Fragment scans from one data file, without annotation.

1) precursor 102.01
-----
{50.00, 3.0}
{51.00, 17.9}
{63.00, 8.8}
{68.99, 100.0}
{82.00, 4.6}
{83.01, 72.0}
{83.01, 72.0}
-----

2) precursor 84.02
-----
{45.01, 7.1}
{45.01, 7.1}
{64.01, 5.3}
{65.02, 20.8}
{65.02, 20.8}
{68.99, 100.0}
-----

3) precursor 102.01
-----
{51.00, 100.0}
{63.00, 7.3}
{82.00, 4.4}
{83.01, 63.3}
{83.01, 63.3}
{102.00, 2.7}
{102.01, 2.7}
-----

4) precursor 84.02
-----
{44.01, 5.9}
{45.01, 36.7}
{45.01, 36.7}
{51.00, 100.0}
{63.00, 5.5}
{64.01, 8.1}
{64.01, 8.1}
{65.02, 16.2}
{65.02, 16.2}
{82.00, 4.5}
{84.02, 5.5}
-----

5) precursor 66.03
-----
{44.01, 2.9}
{45.01, 13.7}
{46.02, 5.5}
{46.02, 5.5}
{47.02, 13.1}
{47.03, 13.1}
{51.00, 100.0}
{64.01, 3.8}
-----

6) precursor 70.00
-----
{50.00, 16.8}
{51.00, 100.0}
-----

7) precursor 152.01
-----
{64.01, 33.8}
{68.99, 100.0}
{113.00, 5.6}
{133.01, 22.9}
-----

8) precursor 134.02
-----
{45.01, 4.6}
{51.00, 100.0}
{63.00, 3.3}
{64.01, 19.6}
{65.02, 4.8}
{65.02, 4.8}
{68.99, 6.2}
{82.00, 9.8}
{83.01, 82.5}
{83.01, 82.5}
{101.00, 14.4}
-----

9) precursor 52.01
-----
{50.00, 45.1}
{52.01, 100.0}
{52.01, 100.0}
-----

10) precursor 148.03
-----
{45.01, 10.9}
{51.00, 3.8}
{59.03, 4.4}
{64.01, 12.8}
{65.02, 100.0}
{65.02, 100.0}
{66.02, 2.0}
{68.99, 23.7}
{77.02, 2.5}
{113.00, 5.1}
{128.02, 2.4}
{129.03, 2.0}
{129.03, 2.0}
{133.01, 30.4}
-----

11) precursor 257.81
-----
{46.97, 15.1}
{82.97, 16.3}
{117.94, 32.2}
{119.93, 19.0}
{140.91, 22.4}
{142.90, 20.9}
{187.87, 29.5}
{189.87, 39.7}
{191.87, 16.5}
{222.84, 58.8}
{224.84, 100.0}
{226.84, 61.2}
{228.83, 15.7}
{257.81, 12.5}
-----

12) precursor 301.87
-----
{68.99, 15.6}
{84.97, 100.0}
{86.96, 29.5}
{92.99, 11.3}
{115.96, 9.2}
{117.96, 2.8}
{134.96, 9.4}
{136.96, 4.9}
{146.96, 19.4}
{148.96, 5.7}
{150.93, 27.2}
{152.93, 16.8}
{162.93, 3.7}
{181.93, 4.3}
-----

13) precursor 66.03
-----
{44.01, 11.0}
{45.01, 100.0}
{46.02, 90.3}
{46.02, 90.3}
{47.02, 17.7}
{47.03, 17.7}
{51.00, 2.1}
{63.00, 6.3}
{64.01, 17.3}
{66.02, 42.2}
{66.03, 42.2}
-----

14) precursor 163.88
-----
{46.97, 16.4}
{58.97, 12.1}
{81.94, 7.6}
{83.93, 4.4}
{93.94, 36.7}
{95.93, 24.6}
{128.91, 91.8}
{130.90, 90.4}
{132.90, 28.1}
{134.90, 2.4}
{163.87, 100.0}
-----

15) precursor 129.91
-----
{46.97, 5.3}
{58.97, 4.0}
{59.98, 28.0}
{61.97, 7.8}
{93.94, 6.7}
{94.94, 88.6}
{95.93, 5.9}
{95.95, 5.9}
{96.94, 57.5}
{97.93, 1.8}
{97.95, 1.8}
{98.94, 8.3}
{129.91, 100.0}
-----

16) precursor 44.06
-----
{40.03, 8.4}
{41.03, 51.8}
{42.04, 16.9}
{44.06, 100.0}
-----

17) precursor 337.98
-----
{68.99, 100.0}
{92.99, 2.0}
{99.99, 6.4}
{118.99, 17.4}
{130.99, 18.7}
{168.99, 21.6}
{180.99, 5.3}
{218.99, 7.4}
-----

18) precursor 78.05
-----
{49.00, 1.5}
{50.01, 11.6}
{51.02, 13.0}
{52.02, 13.9}
{53.03, 0.6}
{61.00, 0.5}
{63.02, 2.7}
{73.00, 1.5}
{74.01, 4.8}
{75.02, 1.7}
{76.02, 5.2}
{78.04, 100.0}
-----

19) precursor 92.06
-----
{50.01, 5.0}
{51.02, 7.8}
{52.02, 1.8}
{61.00, 2.0}
{62.01, 4.4}
{63.02, 10.7}
{64.02, 2.1}
{65.03, 20.3}
{66.04, 2.1}
{74.01, 1.4}
{77.03, 1.4}
{89.03, 6.8}
{90.04, 2.5}
{92.05, 100.0}
-----

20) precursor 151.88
-----
{46.97, 13.0}
{48.97, 4.1}
{81.94, 21.2}
{83.93, 13.6}
{116.91, 99.6}
{118.90, 100.0}
{120.90, 31.7}
{122.90, 3.0}
-----

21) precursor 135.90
-----
{46.97, 4.9}
{65.97, 9.3}
{67.96, 3.1}
{81.94, 3.2}
{83.93, 2.1}
{100.94, 100.0}
{102.93, 67.3}
{104.93, 10.4}
{116.91, 2.1}
{118.90, 2.0}
-----

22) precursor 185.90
-----
{46.97, 5.3}
{65.97, 10.5}
{67.96, 3.6}
{84.94, 36.5}
{84.97, 36.5}
{86.96, 11.7}
{100.94, 100.0}
{102.93, 64.8}
{104.93, 10.1}
{115.96, 7.7}
{116.91, 3.4}
{150.93, 93.4}
{152.93, 59.2}
{154.93, 8.8}
-----

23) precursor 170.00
-----
{51.00, 14.8}
{68.99, 100.0}
{82.00, 18.1}
{151.00, 21.8}
-----

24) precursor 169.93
-----
{50.00, 5.4}
{65.97, 4.5}
{68.99, 6.7}
{84.97, 100.0}
{86.96, 32.3}
{99.99, 7.1}
{100.94, 16.4}
{102.93, 10.7}
{134.96, 81.4}
{136.96, 26.0}
{150.93, 4.2}
{152.93, 2.5}
-----

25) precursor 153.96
-----
{50.00, 7.2}
{65.97, 2.4}
{68.99, 50.8}
{84.97, 100.0}
{86.96, 33.0}
{99.99, 3.4}
{118.99, 80.6}
{134.96, 35.9}
{136.96, 11.4}
-----

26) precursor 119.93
-----
{50.00, 7.4}
{65.97, 2.8}
{84.97, 100.0}
{86.96, 32.1}
{100.94, 9.2}
{102.93, 5.8}
-----

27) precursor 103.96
-----
{50.00, 9.1}
{68.99, 100.0}
{84.97, 29.7}
{86.96, 8.5}
-----

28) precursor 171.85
-----
{78.92, 16.6}
{80.92, 13.7}
{90.92, 10.2}
{92.92, 100.0}
{92.93, 100.0}
{94.93, 97.0}
{171.85, 65.1}
-----

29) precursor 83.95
-----
{46.97, 16.1}
{47.97, 7.7}
{47.98, 7.7}
{48.97, 88.8}
{48.98, 88.8}
{48.98, 88.8}
{49.97, 3.1}
{49.97, 3.1}
{49.99, 3.1}
{50.98, 29.0}
{83.93, 100.0}
{83.95, 100.0}
-----

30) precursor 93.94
-----
{78.92, 8.7}
{79.93, 1.3}
{80.92, 8.4}
{90.92, 7.5}
{91.93, 3.7}
{93.92, 100.0}
{93.94, 100.0}
-----

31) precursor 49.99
-----
{46.97, 7.2}
{47.97, 3.4}
{47.98, 3.4}
{49.97, 100.0}
{49.99, 100.0}
-----

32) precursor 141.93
-----
{126.90, 34.2}
{138.90, 2.8}
{141.93, 100.0}
-----

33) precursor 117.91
-----
{46.97, 16.8}
{48.97, 6.0}
{81.94, 3.3}
{82.94, 100.0}
{83.93, 3.3}
{83.95, 3.3}
{84.94, 64.8}
{86.94, 10.5}
-----

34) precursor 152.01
-----
{45.01, 5.6}
{50.00, 2.7}
{51.00, 68.4}
{63.00, 3.9}
{64.01, 5.4}
{64.01, 5.4}
{68.99, 78.0}
{82.00, 6.8}
{83.01, 100.0}
{83.01, 100.0}
{99.99, 10.2}
{113.00, 2.9}
{118.99, 9.9}
{133.01, 6.7}
-----

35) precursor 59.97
-----
{59.97, 100.0}
-----

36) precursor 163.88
-----
{50.00, 6.8}
{65.97, 2.3}
{67.96, 2.7}
{78.92, 7.9}
{80.92, 7.9}
{84.97, 100.0}
{86.96, 32.2}
{128.91, 23.0}
{130.91, 23.4}
{144.89, 6.8}
{146.88, 8.8}
{148.88, 2.1}
-----

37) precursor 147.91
-----
{50.00, 5.3}
{68.99, 100.0}
{78.92, 8.6}
{80.92, 8.8}
{128.91, 23.5}
{130.91, 23.6}
{147.91, 16.2}
-----

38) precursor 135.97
-----
{51.00, 58.5}
{66.97, 92.6}
{68.97, 46.5}
{68.99, 46.5}
{101.00, 100.0}
{116.97, 27.2}
{135.97, 2.9}
-----

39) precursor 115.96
-----
{45.01, 33.2}
{60.98, 33.4}
{62.98, 10.7}
{79.98, 29.2}
{79.98, 29.2}
{80.97, 100.0}
{80.99, 100.0}
{80.99, 100.0}
{81.98, 11.1}
{81.98, 11.1}
{81.99, 11.1}
{82.99, 32.0}
{95.95, 9.0}
{97.95, 5.8}
-----

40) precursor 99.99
-----
{45.01, 24.2}
{60.98, 4.1}
{62.98, 2.7}
{63.00, 2.7}
{63.99, 8.5}
{64.01, 8.5}
{65.02, 100.0}
{65.02, 100.0}
{79.98, 3.1}
{80.97, 4.7}
{80.99, 4.7}
{80.99, 4.7}
{84.97, 19.8}
{86.96, 6.3}
-----

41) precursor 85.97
-----
{50.00, 6.4}
{51.00, 100.0}
{51.00, 100.0}
{65.97, 2.6}
{66.97, 15.5}
{66.97, 15.5}
{68.97, 4.9}
{85.97, 2.3}
-----

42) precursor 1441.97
-----
{50.00, 3.0}
{68.99, 100.0}
{118.99, 66.3}
-----

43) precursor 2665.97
-----
{68.99, 100.0}
{99.99, 7.2}
{118.99, 10.2}
{168.99, 35.3}
-----

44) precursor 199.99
-----
{50.00, 4.3}
{92.99, 6.6}
{99.99, 79.3}
{130.99, 100.0}
{131.99, 3.1}
-----

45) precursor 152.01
-----
{45.01, 2.8}
{51.00, 100.0}
{64.01, 7.5}
{64.01, 7.5}
{68.99, 40.3}
{82.00, 33.5}
{83.01, 3.8}
{83.01, 3.8}
{133.01, 8.9}
-----

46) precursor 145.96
-----
{69.97, 2.4}
{88.97, 17.8}
{107.97, 8.4}
{126.96, 100.0}
{128.96, 4.4}
-----

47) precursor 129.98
-----
{60.98, 4.7}
{68.99, 34.4}
{75.00, 14.2}
{79.98, 16.9}
{81.98, 5.0}
{84.97, 12.1}
{86.96, 4.0}
{95.01, 100.0}
{96.01, 2.3}
{110.98, 26.8}
{112.98, 6.9}
{129.98, 52.9}
-----

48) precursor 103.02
-----
{45.01, 28.1}
{51.00, 2.8}
{64.01, 71.9}
{68.99, 100.0}
{75.00, 11.0}
{94.00, 2.8}
{95.01, 39.8}
-----

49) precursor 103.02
-----
{45.01, 8.2}
{51.00, 15.5}
{68.99, 100.0}
{75.00, 11.7}
{83.01, 5.1}
{92.99, 5.5}
{94.00, 2.5}
{95.01, 60.3}
-----

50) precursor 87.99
-----
{50.00, 100.0}
-----

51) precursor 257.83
-----
{78.92, 4.8}
{80.92, 3.7}
{80.99, 6.5}
{99.99, 19.5}
{109.92, 3.0}
{128.91, 36.7}
{130.91, 33.5}
{159.91, 3.1}
{161.91, 4.8}
{178.91, 100.0}
{180.91, 92.9}
{190.83, 5.3}
{192.83, 3.6}
{257.83, 3.7}
-----

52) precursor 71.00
-----
{52.00, 100.0}
{71.00, 49.6}
-----

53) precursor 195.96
-----
{68.99, 100.0}
{69.97, 5.6}
{70.00, 5.6}
{88.97, 41.0}
{126.96, 13.9}
-----

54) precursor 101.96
-----
{66.96, 13.8}
{82.95, 100.0}
{101.95, 56.9}
-----

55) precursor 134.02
-----
{44.01, 2.4}
{45.01, 7.7}
{45.01, 7.7}
{46.02, 7.4}
{46.02, 7.4}
{51.00, 100.0}
{64.01, 60.7}
{65.02, 4.4}
{65.02, 4.4}
{68.99, 34.0}
{95.01, 2.6}
{113.00, 4.6}
{115.02, 18.1}
-----

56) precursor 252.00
-----
{51.00, 53.3}
{68.99, 100.0}
{75.00, 3.3}
{82.00, 6.9}
{95.01, 25.1}
{101.00, 7.5}
{101.00, 7.5}
{113.00, 16.9}
{118.99, 24.1}
{133.01, 12.1}
{145.01, 5.2}
{151.00, 3.5}
{163.00, 5.9}
{183.00, 10.6}
-----

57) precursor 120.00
-----
{50.00, 4.1}
{51.00, 100.0}
{68.99, 26.2}
{99.99, 2.4}
{101.00, 58.9}
{101.00, 58.9}
-----
